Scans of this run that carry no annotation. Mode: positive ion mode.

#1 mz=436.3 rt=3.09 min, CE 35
390.9 [100%]

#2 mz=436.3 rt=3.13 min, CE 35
390.9 [100%]

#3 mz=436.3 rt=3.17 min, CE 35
390.9 [100%]

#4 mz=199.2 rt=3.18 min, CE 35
158.0 [100%]
74.1 [73%]
181.2 [39%]
100.0 [26%]
153.1 [8%]
117.2 [7%]
182.0 [5%]
163.2 [4%]
154.9 [4%]
137.1 [4%]

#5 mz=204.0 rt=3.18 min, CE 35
163.0 [100%]
181.0 [26%]
186.0 [8%]
187.1 [6%]

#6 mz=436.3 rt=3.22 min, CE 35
391.0 [100%]

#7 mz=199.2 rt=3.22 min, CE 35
157.9 [100%]
74.1 [63%]
181.1 [36%]
100.0 [24%]
153.1 [9%]
117.1 [7%]
171.1 [5%]
182.2 [5%]
163.1 [4%]

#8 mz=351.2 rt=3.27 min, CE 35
333.0 [100%]
204.9 [17%]
186.9 [12%]
146.0 [11%]
314.9 [9%]
144.1 [9%]
305.1 [8%]
277.2 [8%]
147.1 [8%]
269.2 [5%]
310.8 [5%]
307.9 [5%]
295.4 [5%]
330.0 [4%]
175.1 [4%]
129.1 [4%]

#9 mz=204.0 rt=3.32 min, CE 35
162.9 [100%]
181.0 [25%]
186.1 [9%]
187.1 [5%]

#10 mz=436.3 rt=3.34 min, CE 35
391.1 [100%]
390.4 [17%]

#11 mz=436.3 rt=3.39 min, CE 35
391.0 [100%]
390.4 [19%]

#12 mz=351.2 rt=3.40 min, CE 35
332.9 [100%]
205.0 [34%]
315.1 [24%]
147.2 [19%]
305.2 [16%]
144.1 [16%]
145.1 [13%]
333.9 [13%]
307.1 [9%]
129.2 [9%]
187.0 [9%]
310.0 [9%]
351.2 [8%]
192.7 [7%]
321.4 [7%]
273.2 [7%]
276.1 [6%]
294.3 [6%]

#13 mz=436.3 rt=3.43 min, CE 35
391.1 [100%]
390.4 [17%]

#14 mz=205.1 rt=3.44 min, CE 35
187.0 [100%]
190.0 [42%]
177.1 [35%]
164.0 [32%]
163.1 [25%]
127.1 [22%]
159.1 [21%]
145.0 [18%]
149.1 [17%]
188.0 [10%]
133.1 [9%]
169.1 [9%]
161.1 [9%]
109.1 [8%]
184.4 [7%]
182.0 [6%]
196.4 [4%]
87.1 [4%]

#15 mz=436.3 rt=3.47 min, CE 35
391.1 [100%]
390.4 [18%]

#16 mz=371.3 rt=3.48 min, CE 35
259.2 [100%]
147.0 [90%]
355.0 [75%]
129.1 [55%]
240.8 [53%]
258.6 [20%]
330.0 [12%]
111.2 [10%]
353.1 [8%]
311.2 [7%]

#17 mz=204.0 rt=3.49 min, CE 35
162.9 [100%]
181.0 [24%]
186.0 [10%]
187.0 [5%]
159.9 [4%]

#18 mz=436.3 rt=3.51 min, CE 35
390.9 [100%]

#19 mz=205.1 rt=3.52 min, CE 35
187.0 [100%]
189.9 [27%]
177.1 [23%]
159.0 [22%]
164.0 [18%]
163.1 [18%]
145.1 [17%]
149.0 [17%]
126.9 [13%]
188.1 [9%]
109.0 [8%]
97.1 [7%]
161.1 [7%]
132.9 [6%]
181.9 [6%]
184.3 [5%]
135.2 [5%]

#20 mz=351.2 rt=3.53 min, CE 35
333.2 [100%]
332.5 [39%]
205.1 [34%]
187.1 [30%]
146.4 [29%]
315.1 [29%]
147.2 [16%]
293.2 [15%]
144.0 [10%]
157.9 [9%]
306.1 [8%]
144.9 [8%]
310.0 [8%]
189.3 [8%]
260.2 [8%]
277.3 [8%]
210.5 [7%]
305.0 [7%]

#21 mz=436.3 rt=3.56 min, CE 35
391.0 [100%]
390.4 [14%]

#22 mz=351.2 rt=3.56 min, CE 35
333.0 [100%]
315.2 [19%]
205.1 [17%]
144.1 [16%]
344.8 [12%]
145.0 [10%]
147.0 [10%]
187.1 [9%]
305.1 [7%]
304.5 [4%]
307.2 [4%]
314.4 [4%]

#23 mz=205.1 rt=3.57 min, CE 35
187.1 [100%]
190.0 [32%]
164.1 [25%]
177.0 [25%]
145.0 [24%]
159.0 [22%]
163.1 [17%]
127.1 [13%]
149.1 [12%]
184.0 [10%]
161.0 [8%]
109.1 [8%]
87.0 [7%]
97.2 [7%]
193.2 [6%]
188.1 [6%]
135.0 [6%]
169.0 [6%]

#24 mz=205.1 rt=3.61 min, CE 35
187.1 [100%]
177.2 [25%]
164.1 [22%]
163.0 [21%]
190.0 [20%]
145.0 [19%]
158.9 [17%]
127.0 [17%]
149.0 [14%]
109.1 [9%]
168.9 [7%]
184.3 [7%]
97.0 [5%]
188.1 [5%]
161.1 [4%]
135.0 [4%]

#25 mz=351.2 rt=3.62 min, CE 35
333.0 [100%]
205.0 [28%]
315.3 [15%]
144.1 [15%]
187.1 [15%]
147.1 [8%]
145.2 [7%]
308.0 [5%]
323.2 [4%]
281.1 [4%]

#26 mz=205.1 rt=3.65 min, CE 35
187.1 [100%]
164.0 [25%]
190.0 [25%]
177.0 [24%]
127.1 [20%]
145.1 [20%]
163.1 [19%]
159.0 [16%]
149.0 [14%]
181.9 [7%]
132.9 [6%]
168.9 [6%]
161.1 [5%]
188.1 [5%]
97.1 [4%]
135.2 [4%]

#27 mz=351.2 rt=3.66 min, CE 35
332.9 [100%]
304.9 [19%]
187.2 [16%]
205.1 [15%]
145.0 [10%]
144.1 [8%]
147.1 [8%]
260.9 [8%]
315.3 [7%]
299.6 [6%]
333.8 [5%]
287.3 [5%]
351.0 [5%]
310.1 [5%]
291.2 [5%]
251.2 [4%]

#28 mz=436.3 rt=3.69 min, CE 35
391.0 [100%]

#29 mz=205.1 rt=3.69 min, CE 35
187.0 [100%]
164.1 [28%]
145.1 [28%]
190.0 [26%]
177.1 [23%]
159.0 [23%]
163.0 [21%]
127.0 [21%]
148.9 [12%]
169.0 [9%]
109.1 [7%]
186.4 [6%]
97.1 [6%]
135.2 [5%]
182.1 [5%]
188.1 [5%]
184.1 [5%]
85.0 [5%]

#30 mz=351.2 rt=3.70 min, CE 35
333.1 [100%]
332.4 [22%]
205.0 [20%]
315.1 [20%]
144.2 [19%]
144.9 [11%]
310.0 [10%]
147.2 [9%]
351.1 [8%]
187.1 [8%]
342.0 [8%]
336.4 [7%]
129.3 [7%]
127.2 [7%]
288.2 [6%]
328.1 [5%]
305.0 [5%]
321.5 [5%]

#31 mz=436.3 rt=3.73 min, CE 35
391.0 [100%]
390.4 [14%]

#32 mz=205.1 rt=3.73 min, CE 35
187.1 [100%]
177.0 [26%]
164.1 [22%]
145.1 [21%]
190.0 [20%]
163.1 [19%]
159.0 [18%]
127.1 [17%]
149.1 [9%]
109.1 [8%]
188.2 [8%]
161.1 [7%]
132.9 [6%]
97.0 [5%]
169.0 [5%]
87.1 [4%]

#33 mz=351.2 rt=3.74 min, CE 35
332.9 [100%]
147.1 [19%]
315.0 [16%]
205.2 [12%]
144.0 [11%]
146.1 [7%]
187.1 [7%]
145.1 [7%]
239.4 [5%]
333.9 [5%]

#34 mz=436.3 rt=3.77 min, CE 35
391.1 [100%]
390.3 [15%]

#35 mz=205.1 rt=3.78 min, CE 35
187.0 [100%]
190.0 [29%]
177.0 [24%]
164.1 [23%]
145.0 [19%]
163.1 [17%]
127.0 [17%]
159.0 [14%]
149.2 [11%]
188.1 [8%]
109.1 [7%]
182.2 [6%]
169.0 [6%]
135.0 [5%]
161.1 [5%]
159.9 [4%]

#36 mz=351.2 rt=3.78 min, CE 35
332.9 [100%]
144.1 [20%]
315.0 [12%]
205.1 [12%]
147.1 [12%]
304.9 [10%]
145.1 [10%]
334.2 [8%]
204.5 [8%]
187.2 [8%]
336.0 [8%]
146.2 [7%]
310.0 [6%]
297.2 [5%]
291.0 [5%]
219.0 [5%]
280.9 [4%]

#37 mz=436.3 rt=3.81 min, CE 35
391.1 [100%]
390.4 [17%]

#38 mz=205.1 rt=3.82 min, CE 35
187.0 [100%]
177.1 [26%]
189.9 [26%]
163.0 [25%]
164.0 [21%]
159.1 [20%]
126.9 [17%]
145.1 [15%]
149.1 [13%]
188.1 [8%]
109.0 [7%]
169.1 [6%]
161.1 [6%]
139.0 [5%]
85.0 [5%]
87.1 [5%]
182.0 [5%]
133.0 [4%]

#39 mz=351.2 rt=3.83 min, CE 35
333.2 [100%]
205.0 [22%]
187.0 [18%]
310.2 [12%]
332.2 [9%]
144.3 [8%]
146.0 [7%]
147.1 [7%]
314.8 [6%]
307.4 [4%]

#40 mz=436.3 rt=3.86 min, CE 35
391.1 [100%]
390.3 [11%]

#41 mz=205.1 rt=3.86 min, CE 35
187.1 [100%]
127.0 [18%]
190.0 [18%]
177.0 [16%]
145.0 [16%]
163.0 [14%]
164.0 [14%]
149.2 [12%]
159.1 [9%]
188.1 [8%]
109.0 [7%]
161.1 [7%]
135.1 [5%]
182.0 [5%]

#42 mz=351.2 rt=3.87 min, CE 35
333.1 [100%]
147.2 [54%]
332.5 [54%]
144.1 [36%]
205.1 [26%]
305.0 [22%]
309.9 [22%]
306.0 [19%]
145.0 [17%]
129.2 [14%]
259.3 [12%]
315.1 [10%]
298.6 [9%]
187.2 [8%]
253.1 [7%]
346.9 [7%]
323.2 [7%]
127.1 [6%]

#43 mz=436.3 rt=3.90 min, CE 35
391.0 [100%]

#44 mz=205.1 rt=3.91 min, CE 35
187.0 [100%]
163.2 [25%]
177.1 [23%]
190.0 [20%]
159.1 [19%]
127.0 [19%]
149.1 [18%]
145.0 [18%]
164.1 [16%]
188.1 [12%]
169.0 [8%]
182.1 [7%]
161.2 [7%]
109.1 [7%]
97.0 [6%]
132.8 [6%]

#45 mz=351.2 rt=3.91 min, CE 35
333.0 [100%]
204.9 [17%]
314.9 [16%]
147.1 [12%]
144.0 [11%]
187.1 [10%]
144.9 [10%]
310.0 [9%]
332.3 [8%]
342.3 [7%]
109.2 [6%]
146.1 [5%]
198.0 [4%]
111.2 [4%]

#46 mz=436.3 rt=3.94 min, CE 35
391.0 [100%]
390.4 [10%]

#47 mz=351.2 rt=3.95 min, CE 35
332.8 [100%]
144.1 [21%]
205.0 [17%]
342.3 [11%]
187.2 [10%]
147.1 [10%]
314.7 [9%]
334.2 [9%]
146.0 [7%]
305.2 [7%]
144.9 [6%]
309.4 [6%]
336.0 [5%]
111.4 [5%]
291.2 [4%]

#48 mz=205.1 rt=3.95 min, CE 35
187.0 [100%]
177.2 [34%]
159.0 [32%]
163.2 [24%]
164.2 [23%]
145.1 [21%]
190.0 [20%]
127.0 [20%]
149.1 [18%]
188.1 [12%]
161.1 [10%]
168.8 [8%]
135.1 [6%]
182.0 [5%]
133.1 [5%]
109.1 [5%]
97.0 [5%]
184.5 [4%]

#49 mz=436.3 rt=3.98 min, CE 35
391.0 [100%]
390.4 [10%]

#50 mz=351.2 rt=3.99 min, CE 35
333.1 [100%]
147.1 [20%]
315.0 [14%]
144.1 [13%]
205.2 [13%]
146.1 [11%]
187.2 [9%]
332.4 [7%]
309.1 [7%]
145.1 [6%]
268.9 [5%]
334.2 [4%]
111.1 [4%]
310.2 [4%]

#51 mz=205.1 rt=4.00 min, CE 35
187.0 [100%]
177.2 [24%]
190.0 [22%]
127.1 [20%]
164.1 [20%]
163.0 [20%]
145.1 [19%]
159.0 [17%]
149.1 [10%]
188.0 [8%]
133.0 [8%]
135.1 [8%]
109.0 [7%]
182.0 [6%]
97.0 [6%]
161.0 [5%]
169.0 [5%]

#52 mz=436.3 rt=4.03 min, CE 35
390.9 [100%]

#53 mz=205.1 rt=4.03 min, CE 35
187.1 [100%]
145.0 [26%]
190.0 [25%]
164.1 [25%]
177.1 [23%]
163.0 [17%]
127.1 [16%]
159.0 [15%]
149.2 [11%]
108.9 [8%]
188.2 [7%]
168.9 [7%]
182.0 [6%]
184.9 [5%]
97.1 [5%]
161.1 [5%]
135.0 [4%]

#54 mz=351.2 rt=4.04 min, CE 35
333.2 [100%]
144.2 [25%]
332.6 [23%]
205.2 [21%]
315.0 [20%]
305.2 [17%]
147.0 [14%]
187.1 [9%]
309.7 [6%]

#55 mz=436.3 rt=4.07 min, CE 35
391.1 [100%]
390.5 [26%]

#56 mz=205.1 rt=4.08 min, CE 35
187.0 [100%]
190.0 [40%]
177.0 [24%]
145.0 [21%]
164.1 [20%]
126.9 [18%]
163.2 [17%]
159.0 [17%]
149.0 [12%]
184.4 [10%]
169.1 [10%]
109.0 [8%]
97.1 [7%]
188.2 [6%]
135.1 [6%]
182.0 [5%]
161.1 [5%]
162.5 [5%]

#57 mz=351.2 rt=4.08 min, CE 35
332.8 [100%]
144.2 [17%]
205.0 [16%]
315.0 [14%]
304.8 [8%]
129.1 [8%]
147.1 [8%]
310.1 [4%]
146.0 [4%]
336.1 [4%]

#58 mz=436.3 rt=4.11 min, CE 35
391.0 [100%]
390.0 [6%]

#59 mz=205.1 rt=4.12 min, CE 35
187.0 [100%]
190.1 [22%]
177.0 [21%]
145.0 [18%]
164.1 [17%]
163.1 [17%]
127.0 [16%]
159.1 [15%]
149.1 [12%]
188.1 [10%]
109.1 [7%]
169.1 [6%]
161.1 [5%]
182.1 [5%]
139.0 [4%]
162.2 [4%]

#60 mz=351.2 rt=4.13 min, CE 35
333.2 [100%]
332.5 [45%]
315.1 [25%]
204.9 [19%]
146.1 [17%]
305.4 [16%]
309.9 [10%]
147.0 [10%]
144.9 [9%]
144.2 [9%]
309.1 [8%]
334.1 [7%]
129.0 [6%]
304.8 [6%]
245.2 [5%]
277.1 [5%]
187.3 [5%]
101.2 [5%]

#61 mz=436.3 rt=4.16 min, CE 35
391.0 [100%]
390.3 [12%]

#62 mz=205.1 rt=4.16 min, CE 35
187.0 [100%]
145.0 [26%]
190.0 [25%]
164.0 [21%]
177.2 [20%]
163.0 [20%]
127.0 [14%]
159.0 [13%]
149.1 [9%]
109.0 [6%]
168.9 [6%]
188.1 [6%]
97.1 [6%]
135.1 [5%]
85.0 [5%]
184.7 [5%]

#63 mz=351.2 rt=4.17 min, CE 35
333.0 [100%]
332.4 [63%]
144.1 [44%]
205.1 [35%]
305.1 [27%]
315.0 [22%]
147.2 [21%]
305.8 [18%]
187.1 [15%]
129.1 [13%]
206.2 [10%]
146.1 [10%]
177.1 [10%]
297.0 [8%]
144.9 [8%]
309.9 [7%]
233.4 [7%]
292.1 [6%]

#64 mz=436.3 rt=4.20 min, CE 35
391.0 [100%]

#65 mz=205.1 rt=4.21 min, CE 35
187.1 [100%]
177.1 [37%]
190.0 [29%]
144.9 [28%]
162.9 [23%]
164.1 [23%]
127.0 [22%]
159.0 [14%]
188.2 [13%]
149.2 [12%]
161.1 [10%]
169.1 [9%]
133.1 [7%]
135.0 [7%]
97.0 [6%]
87.1 [5%]
109.2 [5%]
179.1 [4%]

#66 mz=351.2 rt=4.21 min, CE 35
333.0 [100%]
147.2 [20%]
187.1 [16%]
314.9 [10%]
204.9 [9%]
273.6 [8%]
129.1 [6%]
334.1 [6%]
143.9 [6%]
109.2 [4%]

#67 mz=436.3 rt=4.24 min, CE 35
391.1 [100%]
390.4 [22%]

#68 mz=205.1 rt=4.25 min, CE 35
187.1 [100%]
189.9 [21%]
177.1 [21%]
145.0 [19%]
164.1 [19%]
127.0 [19%]
159.1 [16%]
163.1 [14%]
149.1 [6%]
188.1 [6%]
109.0 [6%]
161.0 [6%]
135.0 [6%]
182.0 [5%]
169.0 [5%]
97.0 [4%]

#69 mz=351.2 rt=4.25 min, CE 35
332.9 [100%]
144.1 [26%]
187.0 [18%]
305.7 [16%]
205.1 [13%]
315.2 [13%]
147.2 [9%]
351.0 [9%]
310.0 [8%]
291.0 [6%]
204.2 [6%]
333.8 [5%]
295.3 [4%]

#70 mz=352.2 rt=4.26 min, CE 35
333.9 [100%]
311.3 [79%]
328.9 [32%]
206.2 [26%]
144.2 [18%]
147.2 [16%]
145.0 [9%]
188.0 [9%]
310.6 [8%]
316.0 [8%]
306.7 [8%]
335.0 [7%]
289.0 [7%]
205.0 [7%]
328.0 [6%]
145.9 [6%]
305.6 [5%]
279.9 [4%]

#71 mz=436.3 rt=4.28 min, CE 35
390.9 [100%]

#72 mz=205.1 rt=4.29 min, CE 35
187.1 [100%]
190.0 [28%]
164.1 [23%]
127.1 [22%]
177.0 [21%]
145.0 [20%]
159.1 [20%]
163.1 [15%]
149.1 [10%]
188.0 [8%]
161.0 [7%]
109.1 [6%]
97.1 [5%]
168.9 [5%]
134.9 [5%]
184.2 [5%]

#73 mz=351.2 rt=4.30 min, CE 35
333.0 [100%]
144.2 [19%]
334.0 [13%]
147.0 [12%]
314.9 [9%]
332.0 [9%]
146.0 [7%]
145.1 [6%]
127.2 [6%]
205.2 [6%]
304.9 [5%]
310.2 [5%]
309.5 [5%]
315.5 [5%]

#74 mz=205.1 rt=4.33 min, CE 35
187.0 [100%]
177.0 [29%]
190.0 [28%]
145.0 [25%]
159.1 [23%]
164.0 [20%]
163.1 [18%]
127.0 [17%]
149.2 [15%]
169.0 [9%]
188.2 [7%]
109.1 [6%]
182.1 [5%]
97.1 [5%]
161.1 [5%]
135.0 [5%]
179.1 [4%]

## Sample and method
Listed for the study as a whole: Physcomitrium patens, blank sample
Mass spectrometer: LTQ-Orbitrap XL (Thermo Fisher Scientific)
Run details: strain: Gransden; tissue: gametophore; treatment: 15N treatment; organism: Physcomitrium patens
Project: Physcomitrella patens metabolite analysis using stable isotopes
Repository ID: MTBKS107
